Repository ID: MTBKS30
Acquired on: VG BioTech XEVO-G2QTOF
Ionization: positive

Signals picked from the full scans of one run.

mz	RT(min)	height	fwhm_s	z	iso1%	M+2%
737.461	4.81	1.1e3	1	-	-	-
555.363	4.81	9.4e2	1	1	44	-
521.362	4.81	7.6e2	3	-	-	-
471.283	4.81	7.3e2	1	-	-	-
429.342	4.81	5.8e2	1	-	-	-
1151.548	4.81	5.7e2	1	-	-	-
934.534	4.81	9.0e2	2	-	-	-
453.259	4.81	7.6e2	0	-	-	-
433.256	4.81	5.9e2	2	-	-	-
123.117	4.81	1.9e3	3	-	-	-
559.395	4.81	8.4e2	2	-	-	-
899.510	4.81	6.3e2	1	-	-	-
1000.155	4.81	6.2e2	0	-	-	-
380.341	4.81	1.7e3	2	-	-	-
325.113	4.81	1.6e3	3	-	-	-
737.436	4.81	1.0e3	1	-	-	-
285.261	4.81	6.9e2	1	1	32	-
719.422	4.81	6.1e2	1	-	-	-
738.459	4.82	7.0e2	1	1	31	-
721.338	4.82	1.6e3	4	-	-	-
424.295	4.82	7.1e2	1	-	-	-
1000.386	4.82	6.6e2	0	-	-	-
934.548	4.82	9.6e2	1	-	-	-
737.331	4.82	7.7e2	1	-	-	-
420.187	4.82	7.1e2	1	-	-	-
569.255	4.82	6.0e2	1	-	-	-
299.163	4.82	1.5e3	2	-	-	-
380.337	4.82	1.3e3	1	1	18	-
440.195	4.83	7.0e2	1	-	-	-
549.210	4.83	7.0e2	1	-	-	-
451.245	4.83	8.6e2	2	-	-	-
398.347	4.83	6.1e2	1	-	-	-
381.136	4.83	1.0e3	3	-	-	-
626.297	4.83	7.5e2	1	-	-	-
380.342	4.84	7.5e2	1	-	-	-
549.216	4.84	9.7e2	4	-	-	-
567.227	4.84	1.3e3	4	-	-	-
723.358	4.84	6.2e2	2	-	-	-
283.169	4.84	5.5e2	1	-	-	-
502.265	4.84	6.3e2	1	-	-	-
